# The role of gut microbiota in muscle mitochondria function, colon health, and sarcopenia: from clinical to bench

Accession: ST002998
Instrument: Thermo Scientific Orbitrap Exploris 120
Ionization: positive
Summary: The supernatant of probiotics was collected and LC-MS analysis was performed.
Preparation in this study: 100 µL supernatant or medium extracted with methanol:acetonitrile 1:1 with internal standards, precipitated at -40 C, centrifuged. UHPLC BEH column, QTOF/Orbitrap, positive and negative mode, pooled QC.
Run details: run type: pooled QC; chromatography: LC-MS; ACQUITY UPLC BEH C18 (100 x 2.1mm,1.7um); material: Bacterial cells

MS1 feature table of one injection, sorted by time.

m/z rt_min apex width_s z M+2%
543.2 4.16 9.6e5 4 - -
372.2 4.16 9.5e5 3 - -
319.2 4.16 8.0e5 5 - -
713.4 4.16 6.9e5 4 - -
488.3 4.16 6.0e5 4 - -
99.0 4.16 5.0e5 3 - -
587.3 4.17 6.2e6 3 1 6
415.2 4.17 3.3e6 3 1 -
324.1 4.17 2.6e6 4 - -
272.1 4.17 1.1e6 3 - -
420.2 4.17 9.5e5 4 - -
430.2 4.17 9.5e5 3 - -
625.8 4.17 9.2e5 5 1 -
683.3 4.17 8.9e5 8 - -
541.3 4.17 8.6e5 5 - -
112.1 4.17 7.3e5 3 - -
803.9 4.17 4.7e5 5 1 -
581.8 4.19 4.3e6 4 1 -
661.3 4.19 3.6e6 3 1 12
582.3 4.19 2.4e6 4 - -
376.2 4.19 1.8e6 5 - -
345.2 4.19 1.4e6 3 - -
335.1 4.19 1.0e6 3 - -
499.1 4.19 9.2e5 3 - -
306.2 4.19 5.4e5 4 - -
657.3 4.20 6.9e6 6 1 9
679.3 4.20 1.4e6 3 1 -
640.3 4.20 1.2e6 3 - -
367.1 4.20 9.7e5 5 1 -
447.2 4.20 9.6e5 4 - -
200.1 4.20 5.8e5 3 - -
501.7 4.20 5.7e5 3 - -
1022.5 4.20 5.4e5 5 1 -
503.3 4.20 5.1e5 7 - -
489.3 4.20 4.8e5 10 - -
783.4 4.21 2.1e6 4 1 -
289.2 4.21 1.5e6 3 - -
392.2 4.21 8.9e5 4 - -
631.3 4.21 7.3e5 4 - -
809.9 4.21 5.9e5 4 - -
639.3 4.21 5.2e5 7 - -
248.2 4.22 6.3e6 3 - -
285.2 4.22 4.3e6 5 1 -
364.1 4.22 3.4e6 3 1 -
361.2 4.22 1.2e6 4 - -
334.2 4.22 1.2e6 4 - -
455.7 4.22 1.0e6 4 - -
500.3 4.22 9.6e5 5 - -
544.3 4.22 8.1e5 5 - -
260.2 4.22 7.3e5 6 - -
322.2 4.22 5.7e5 5 - -
327.7 4.22 5.5e5 3 - -
451.7 4.22 5.1e5 4 - -
500.8 4.22 5.1e5 5 - -
456.2 4.22 5.1e5 4 - -
616.3 4.22 5.0e5 5 1 -
387.2 4.23 4.8e6 3 1 -
610.3 4.23 4.1e6 7 1 -
788.4 4.23 3.0e6 3 1 -
551.2 4.23 2.8e6 3 1 -
546.2 4.23 2.1e6 3 1 -
290.1 4.23 1.8e6 3 - -
152.1 4.23 6.8e5 3 - -
397.1 4.23 4.7e5 7 - -
313.2 4.24 4.2e6 3 - -
504.3 4.24 2.1e6 3 1 -
600.3 4.24 2.1e6 3 - -
669.4 4.24 1.7e6 3 1 -
386.2 4.24 1.4e6 5 - -
687.3 4.24 1.2e6 3 1 21
321.7 4.24 1.0e6 3 - -
785.4 4.24 9.5e5 4 1 -
494.3 4.24 9.3e5 7 1 -
469.2 4.24 8.1e5 3 - -
419.2 4.24 7.5e5 3 - -
780.4 4.24 6.2e5 11 - -
908.4 4.24 5.0e5 8 1 -
487.2 4.24 4.9e5 4 - -
625.3 4.25 4.6e6 4 1 5
321.2 4.25 4.0e6 3 - -
261.2 4.25 2.8e6 3 - -
408.2 4.25 2.6e6 6 1 -
313.7 4.25 1.4e6 3 - -
406.2 4.25 1.1e6 3 - -
428.2 4.25 1.1e6 4 1 -
521.3 4.25 9.4e5 3 - -
628.8 4.25 9.4e5 3 1 -
239.1 4.25 8.2e5 5 - -
247.7 4.25 6.8e5 11 - -
405.2 4.25 5.5e5 5 - -
1041.5 4.25 4.7e5 3 - -
521.8 4.25 4.6e5 3 - -
303.2 4.26 6.1e6 3 - -
476.2 4.26 5.9e6 3 1 4
304.2 4.26 4.0e6 3 - -
258.1 4.26 1.8e6 3 - -
457.3 4.26 1.6e6 4 1 -
238.0 4.26 1.5e6 3 - -
414.2 4.26 9.3e5 5 - -
498.2 4.26 7.2e5 3 - -
